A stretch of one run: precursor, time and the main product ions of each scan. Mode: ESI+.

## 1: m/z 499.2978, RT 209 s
# abundant [> 40 %]
499.2960
# less abundant [10–40 %]
415.1531,164.9156,142.9483,165.0994,246.1431,465.2924,147.0964,161.1323
# low abundance [≤ 10 %]
415.0063,468.1144,199.0939,383.9442,105.0538,209.0759,324.8100,367.1418,89.0602,313.1998,95.0847,220.9339,366.8343,436.8342,437.0826,379.8827,460.9912,489.8203,235.1586,291.2793,354.1737,175.0316,188.0668,436.9938,454.1497,419.1502,264.8677

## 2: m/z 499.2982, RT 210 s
# abundant [> 40 %]
499.3009
# less abundant [10–40 %]
464.2834,465.2861,387.0819,89.0616
# low abundance [≤ 10 %]
254.1312,355.1791,475.1611,265.1870,453.9440,145.1226,268.9411,164.9253,312.9583,101.0576,290.1066,489.2755,240.8673,497.2950,132.0984,439.2223,480.2953,288.2070,291.1585,339.2722,461.2450,83.0228,143.9366,377.1962,493.0648,77.9427,269.2278,132.9503,411.0939,361.0338,466.2705

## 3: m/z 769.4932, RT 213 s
# abundant [> 40 %]
769.4933
# low abundance [≤ 10 %]
737.4180,120.0871,404.1675,625.2676,282.8375,361.2149,593.2375,767.4958,377.3344,703.5462,729.3309,343.2018,438.7211,517.8616,130.0628,575.7699,682.0001,253.0914,513.2258,559.2845,677.1272,765.5568,170.0574,464.5190,530.9509,644.4785,226.9572,482.9389,518.8804,569.9489,751.3663,426.9676,124.9963,579.8852,158.9578

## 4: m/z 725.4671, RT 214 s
# abundant [> 40 %]
725.4634
# low abundance [≤ 10 %]
681.0138,562.6450,723.6947,599.8084,304.0409,620.8979,693.2360,522.0973,488.0560,362.6847,530.0721,563.7586,716.9663,723.4328,430.7955,497.2441,442.9590,558.6906,624.8687,641.0455,488.2051,472.0391,723.3991,536.2562,629.7299,618.8372,570.1738,696.2734,720.5540,722.6165,416.9096,448.8875,691.9729,707.1238,551.3436

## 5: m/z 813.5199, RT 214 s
# abundant [> 40 %]
813.5176
# low abundance [≤ 10 %]
810.5461,797.1844,270.1503,641.5517,643.9982,710.9626,436.2661,794.4037,811.4716,608.6414,612.1939,102.0541,219.1174,267.0635,638.3207,120.9865,588.3353,300.1263,509.2766,686.1074,721.0950,800.7845,336.1811,695.1433,659.1724,410.3542,524.8034,615.0664,649.7347,489.0281,717.2433,788.8997,810.8289,322.2260,623.3470

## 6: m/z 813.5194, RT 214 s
# abundant [> 40 %]
813.5178
# low abundance [≤ 10 %]
226.1567,756.9349,130.1021,504.8718,87.0999,805.7385,626.2718,174.0771,622.9057,730.3353,533.1597,646.1252,644.0144,684.9521,750.9771,598.2373,645.7906,706.2173,738.7385,393.3453,736.7753,489.0304,648.9706,688.7023,811.3991,425.2848,475.6907,811.1274,268.1827,604.8101,608.9213,680.3722,735.9959,777.9892,781.8081

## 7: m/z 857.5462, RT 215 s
# abundant [> 40 %]
857.5464
# low abundance [≤ 10 %]
829.2614,797.4174,237.1361,730.6864,832.9083,795.6818,770.6299,710.0137,147.0739,855.5138,850.9740,110.0664,120.9876,783.4135,234.0863,776.7642,227.1382,814.7576,623.2173,196.1086,402.1422,751.8448,227.0661,346.8845,346.9233,736.3502,400.0122,680.6256,702.0115,756.0036,813.1411,201.1265,617.8433,782.9754,795.1116

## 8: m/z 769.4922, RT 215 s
# abundant [> 40 %]
769.4913
# low abundance [≤ 10 %]
389.1724,647.1971,336.8516,313.1491,179.1109,331.9661,613.2454,518.1392,280.8355,591.3598,245.8811,344.9100,437.9335,379.2912,684.9423,400.1586,492.7779,264.9449,455.1522,562.9167,767.4717,473.2781,671.5477,161.0181,315.1237,636.9638,725.0303,412.3089

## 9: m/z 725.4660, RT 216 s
# abundant [> 40 %]
725.4601
# low abundance [≤ 10 %]
366.7093,584.7706,604.1410,722.3078,222.8788,616.4821,300.8315,633.0372,330.0540,385.9722,586.7585,176.8757,338.8709,440.8757,574.1755,262.9164,342.8129,521.9469,227.1816,627.0075,237.1481,263.0819,509.2490,320.9979,508.2893,494.0567,680.6064,358.8719,492.2645,530.8134,719.5573,299.1424,450.8894,580.8401,718.7250

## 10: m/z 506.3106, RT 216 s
# abundant [> 40 %]
506.3054
# low abundance [≤ 10 %]
89.0620,503.3019,403.7219,360.0898,273.1352,83.0153,276.1353,285.1488,133.0868,419.1943,179.9821,249.1649,504.3007,345.1763,293.2767,435.0251,347.2718,372.8605,503.2306,253.1346,227.1296,259.1332,481.2310,455.2236,171.1011

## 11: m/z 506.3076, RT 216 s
# abundant [> 40 %]
506.3051
# less abundant [10–40 %]
285.1842,331.1949,503.2978,267.1740
# low abundance [≤ 10 %]
286.1853,169.0947,231.9810,219.1628,117.0547,187.1122,257.1959,178.1167,237.1499,145.0852,132.0664,133.0868,377.0802,134.0857,228.0805,402.9325,111.0874,239.1877,254.1300,445.8045,466.0785,486.6618,474.2986,372.9156,319.1409,215.1007,425.1872,284.8861,289.1442,291.0434,327.1120

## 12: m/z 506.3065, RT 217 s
# abundant [> 40 %]
506.3033
# less abundant [10–40 %]
331.1882,285.1863,83.0849,317.1251,133.0893,177.1101
# low abundance [≤ 10 %]
189.0864,465.1107,176.1228,191.0780,365.9555,147.0996,412.7843,252.9393,440.2043,363.1564,480.8510,215.1051,364.9575,483.2589,298.8446,358.9493,479.2281,332.1856,303.1517,384.9212,452.1690

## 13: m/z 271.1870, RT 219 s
# abundant [> 40 %]
271.1868
# less abundant [10–40 %]
253.1853
# low abundance [≤ 10 %]
195.1402,83.0191,139.0724,190.9435,249.0253

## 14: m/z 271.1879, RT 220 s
# abundant [> 40 %]
271.1876
# less abundant [10–40 %]
195.1392,233.0795,253.1800
# low abundance [≤ 10 %]
256.2566,80.9447,153.1295,256.9329,211.0903,192.8837

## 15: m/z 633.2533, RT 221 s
# abundant [> 40 %]
633.2583
# less abundant [10–40 %]
429.1721,328.1292,327.1332,345.1531,570.2336,471.3600,361.1926
# low abundance [≤ 10 %]
298.1304,450.8255,299.1398,211.1363,256.1237,374.3739,454.2464,552.7885,374.3457,310.1604,383.3359,459.3323,496.2040,525.2503,291.1148,319.1306,570.8829,120.0438,301.1272,442.1994,299.1010,327.0906,591.9019,303.1112,326.1153,198.1076,631.3632,542.9932

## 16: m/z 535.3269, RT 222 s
# abundant [> 40 %]
535.3319
# less abundant [10–40 %]
103.0726
# low abundance [≤ 10 %]
494.2193,467.8360,337.9328,235.1478,205.1420,526.9872,345.0225,394.0871,496.9353,225.1624,270.9941,269.1085,323.1250,89.0633,263.1907,332.9755,339.2527,446.0039,162.9445,439.0070,283.9324,332.0522,147.1016,384.9460,403.3214,514.6990,511.2233,133.0840,221.1403,474.2441,533.3354,373.1674,472.4959

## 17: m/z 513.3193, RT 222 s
# abundant [> 40 %]
513.3135
# less abundant [10–40 %]
103.0755,133.0861
# low abundance [≤ 10 %]
147.1009,377.3264,510.3112,278.1420,291.0863,432.3174,318.1892,143.1039,495.2820,469.0744,187.1337,191.1070,215.1351,242.0771,245.1472,341.2744,89.0574,511.3045,415.3053,83.9393,179.1452,205.1510,259.0175,355.0721,429.2270

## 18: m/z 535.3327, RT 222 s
# abundant [> 40 %]
535.3298
# low abundance [≤ 10 %]
147.1026,103.0745,102.0698,433.4387,165.1671,235.1553,177.1114,303.2685,145.0846,220.1493,275.1740,533.2784,89.0580,176.1255,209.1206,478.0538,161.1152,273.8707,148.1037,532.8355,111.1207,412.2715,433.8709,123.1166,262.9632,429.8885,498.9496,163.1456,306.7669,356.8792,402.8763,469.1417,446.2262,506.2031,414.8196

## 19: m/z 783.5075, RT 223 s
# abundant [> 40 %]
783.5079
# low abundance [≤ 10 %]
780.2874,309.2127,722.9505,781.4545,741.4085,299.1803,726.2407,563.0909,212.1288,577.2650,614.1913,780.0470,780.4361,656.8975,177.1136,191.1241,649.8746,697.9033,703.4744,360.2599,494.2863,704.7720,602.2117,726.1802,313.1682,489.9278,738.7551,740.9843,516.3692,564.2323,604.1595,589.7784,658.2399,717.7924,597.0461

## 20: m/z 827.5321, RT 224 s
# abundant [> 40 %]
827.5332
# low abundance [≤ 10 %]
159.0959,211.0976,609.1569,416.3280,363.1231,371.1280,220.1062,627.7405,745.9072,229.9071,339.2460,624.2701,700.4073,660.6836,674.9320,612.0471,708.4276,573.7645,585.2372,596.1807,606.0687,294.8787,529.3313,825.5327,657.1399,726.7031,378.2257,457.9546,563.1940,600.2794,685.2665,194.8800,773.0925,794.1744,825.4640

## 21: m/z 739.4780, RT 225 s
# abundant [> 40 %]
739.4847
# low abundance [≤ 10 %]
737.2563,680.2201,451.2892,235.8983,162.9220,674.2260,706.3538,561.9766,702.1240,115.0750,316.9646,594.2758,570.0125,580.1866,634.6205,650.8481,671.9758,475.1184,645.0204,695.7130,550.1454,615.2126,631.2761,399.2552,627.2226,595.9613,654.8735,698.9055

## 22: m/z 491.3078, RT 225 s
# abundant [> 40 %]
491.3008
# less abundant [10–40 %]
220.1404
# low abundance [≤ 10 %]
147.0994,278.1813,401.1870,196.9223,430.8908,325.0529,331.9932,433.2625,162.1095,406.9886,141.0700,448.0987,429.1144,135.1166,370.7303,406.8795,437.1912,304.9748,488.2643,430.1219,480.0613,479.5365

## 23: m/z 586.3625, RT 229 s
# abundant [> 40 %]
586.3618
# less abundant [10–40 %]
133.0869,558.0045,89.0591,584.2574,501.1896,235.1532
# low abundance [≤ 10 %]
557.8410,100.9478,249.1698,143.0294,563.9359,407.1481,435.9387,475.9877,87.0800,543.9941,565.1391,584.8556,399.2691,552.2612,565.1992,271.1759,552.3168,583.8466,583.2756,101.0649,391.2518,307.2050,371.1557,429.1723,468.1903,346.1896,439.1801,459.1623,345.1494

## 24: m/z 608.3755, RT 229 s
# abundant [> 40 %]
608.3759
# less abundant [10–40 %]
463.2176,345.1597
# low abundance [≤ 10 %]
492.7858,305.1647,165.0992,560.5730,287.1336,536.2583,550.2088,510.3009,215.1303,510.9417,246.0750,277.1378,365.3199,414.1384,587.1696,519.1561,546.2084,83.0214,407.0043,474.7342,145.1211,441.1531,494.2196,337.0905,523.9978,103.0703,449.2451,505.1768,517.4287,566.3325,484.7123,538.3298,368.8969

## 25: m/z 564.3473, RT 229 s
# abundant [> 40 %]
564.3463
# low abundance [≤ 10 %]
503.2350,227.1272,333.2059,561.3295,231.1398,249.1720,435.0833,485.0965,133.0816,219.1573,543.2995,519.2307,181.1201,443.0455,89.0599,205.1403,438.8088,472.2050,283.2374,329.0833,389.9109,423.3014,507.0061,517.1626,318.7949,439.0499,560.8268,559.3254,282.0429,450.2274,452.7831

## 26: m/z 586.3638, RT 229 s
# abundant [> 40 %]
586.3633
# less abundant [10–40 %]
87.0470,89.0592
# low abundance [≤ 10 %]
583.2553,584.2695,159.0273,299.1441,259.1872,552.1275,353.2443,471.1612,208.8897,335.0856,133.0859,183.1349,360.2162,367.0000,583.3602,192.1317,495.2040,524.8535,183.0671,189.1471,555.2488,420.7432,421.1676,297.1165,565.2625,267.1815,294.2030,388.1943,147.1022,325.8486,477.1721,569.2441,558.0208

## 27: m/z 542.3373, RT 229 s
# abundant [> 40 %]
542.3353
# low abundance [≤ 10 %]
194.1220,147.1074,277.1464,97.0644,159.0970,455.0201,145.1210,187.1072,539.8203,497.1998,220.1519,521.2997,80.9479,268.9296,340.9133,467.1835,485.9828,313.1016,87.0462,285.1223,102.0634,249.1667,303.8386,450.1282,290.7857,457.1064,271.2409,347.2592,422.7613,89.0583,269.1148,367.2775,264.1763,350.8874,350.9584

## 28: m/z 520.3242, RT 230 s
# abundant [> 40 %]
520.3196
# low abundance [≤ 10 %]
103.0790,327.2857,235.1546,262.9090,268.2587,137.1307,89.0619,133.0856,165.0944,373.2080,511.0982,517.3145,205.1344,490.3070,501.5397,139.1126,436.9250,460.9819,436.2419,517.8200,90.0591,390.9045,413.2840,279.1913,455.0365,161.1313,249.1791,271.1850,484.2811,417.1104,463.4930,494.9427,384.8286,389.2182,404.7440

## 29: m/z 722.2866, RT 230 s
# abundant [> 40 %]
299.1392,418.1358
# less abundant [10–40 %]
419.1492,704.2763,424.1561,436.1440,705.2830,420.1495,720.5323,101.0680,216.1056,300.1582,301.1478,629.2576,536.9625,569.2355,515.0135,319.1321,406.1437,718.9429,298.8687
# low abundance [≤ 10 %]
656.9135,243.1252,112.0894,299.0265,629.0560,682.9630,407.1533,527.2836,287.1340,408.1385,421.2443,481.7750,561.2664,169.9528,405.1266

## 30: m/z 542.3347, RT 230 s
# abundant [> 40 %]
542.3347
# low abundance [≤ 10 %]
133.0835,104.0771,191.1307,138.0949,193.1226,279.1197,275.1570,147.0713,103.0753,325.2134,367.2844,460.3412,539.8115,406.8262,458.8858,461.0538,187.1109,274.2611,417.2450,526.0989,80.9472,277.1436,339.0497,520.8852,123.0169,177.1120,336.0854,398.9115,454.9540,212.1491,255.1168,264.1530,476.1567

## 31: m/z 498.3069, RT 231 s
# abundant [> 40 %]
498.3057
# less abundant [10–40 %]
89.0629
# low abundance [≤ 10 %]
147.1024,439.0503,411.9308,179.1213,187.1174,337.2513,219.1531,280.1885,161.1315,196.0963,366.9081,438.8048,293.0911,293.2012,397.0520,391.0737,272.8167,414.8329,487.3068,278.8262,458.9734,455.2168,213.1143,326.8642,238.1536,476.2581,302.1313,427.2148,133.0859,321.2282,416.7885,441.1002,478.1873,195.2104

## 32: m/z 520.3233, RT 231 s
# abundant [> 40 %]
520.3206
# low abundance [≤ 10 %]
103.0750,133.0865,517.3140,341.2359,341.1902,89.0580,228.9243,102.0537,233.1447,418.1209,473.2599,187.1118,211.9905,334.1736,177.1583,245.0580,101.0622,343.2231,365.0785,410.2388,465.0103,428.9418,82.9467,247.1645,341.0562,419.0250,433.4429,490.2393,518.3455,518.6923,225.9304,345.2060,510.5866,518.0923,235.1506

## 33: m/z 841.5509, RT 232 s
# abundant [> 40 %]
841.5523
# low abundance [≤ 10 %]
602.8970,797.2673,686.8683,616.3992,368.9831,332.9625,473.9923,220.9283,830.8285,471.0620,678.3268,777.9792,133.0856,545.1226,578.3051,709.2013,757.0982,136.0755,252.9777,267.0965,591.3663,708.8366,652.8455,785.1315,803.1528,639.0295,687.3344,783.0451,349.2280,622.8060,713.8475,823.0074,300.1447,576.9809,804.8141

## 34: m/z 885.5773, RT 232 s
# abundant [> 40 %]
885.5800
# less abundant [10–40 %]
226.0587,577.3184,419.1935,245.0742,597.1686,149.0162,346.2142,735.3295
# low abundance [≤ 10 %]
245.1279,429.2405,883.5365,740.2330,250.1793,120.0805,447.0321,659.5027,719.0577,143.1145,606.5958,823.6479,835.4249,292.8194,569.1620,808.9857,217.1054,265.1309,404.8661,722.6765,309.2026,572.2300,881.5951,716.6275,880.8826,175.1528,373.7546

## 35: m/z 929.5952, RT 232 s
# abundant [> 40 %]
929.6041
# less abundant [10–40 %]
907.6974,909.0360,504.9285,771.9597,781.0138,235.1564,139.0864
# low abundance [≤ 10 %]
304.9815,786.8535,293.1741,373.1905,487.0173,801.8871,279.1829,639.1641,793.8745,657.9230,488.2126,826.6925,401.3658,543.9669,871.3515,908.6270,654.6607,910.1094,207.1073,714.7179,842.8773,927.5587,396.4240,834.6792,927.4545,133.0871,777.0294,573.8094

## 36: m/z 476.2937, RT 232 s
# abundant [> 40 %]
476.2942
# less abundant [10–40 %]
133.0838,103.0741,301.2538,419.1497,99.0802
# low abundance [≤ 10 %]
85.0617,328.8557,191.1250,284.2490,300.1239,473.2776,129.0524,87.0789,438.7773,138.9088,443.8925,89.0660,345.2169,393.2967,427.2701,410.2687,295.2408,473.3167,300.8117,331.2713,388.1871

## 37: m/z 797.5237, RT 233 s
# abundant [> 40 %]
797.5188
# low abundance [≤ 10 %]
142.0587,622.9557,753.0961,774.9757,644.0333,705.5148,325.2013,434.8266,521.2995,601.9676,381.2709,704.1454,708.5406,290.6861,699.7443,742.9238,795.6791,401.0555,434.9547,456.7863,487.9956,657.2035,729.9393,413.1946,445.8263,588.5564,641.1331,515.2618,591.2391,595.9957,742.8503,225.1025,506.7074,512.9163,533.1297

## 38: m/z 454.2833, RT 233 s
# abundant [> 40 %]
454.2828
# less abundant [10–40 %]
103.0751,294.8806,319.1785,81.0300,313.0627,89.0580,377.0005,446.9291
# low abundance [≤ 10 %]
147.0990,215.1774,285.0296,154.1083,161.1148,333.2299,103.0389,195.1253,164.9233,268.8293,235.1286,265.1584

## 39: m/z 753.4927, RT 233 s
# abundant [> 40 %]
753.4970
# less abundant [10–40 %]
732.7947,132.9936,575.0297,372.0108,129.0520,477.3079,558.2766,679.3428,575.4045,582.8648
# low abundance [≤ 10 %]
475.7231,572.6784,624.6747,309.1647,734.9760,714.0397,646.7758,654.1245,690.6891,536.0333,708.9753,650.9122,672.9880,130.0655,684.0139,715.4120,730.2184,449.1945,523.1185,368.1896,466.9781,602.9587,468.8815,695.1432,318.0038

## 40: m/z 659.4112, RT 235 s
# abundant [> 40 %]
659.4084
# less abundant [10–40 %]
308.1188,89.0613,196.0632,601.3588
# low abundance [≤ 10 %]
326.9964,639.0093,657.3915,271.1336,205.1483,437.0345,650.5900,310.8747,358.7687,480.2032,562.0669,614.9560,332.7871,368.1034,404.0922,626.3591,175.1258,495.0055,255.2144,455.7743,490.9089,492.8782,618.1987,406.7791,655.8644,532.0259

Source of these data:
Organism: Homo sapiens
MS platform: maXis
Project: DrugMetabolism
Tags: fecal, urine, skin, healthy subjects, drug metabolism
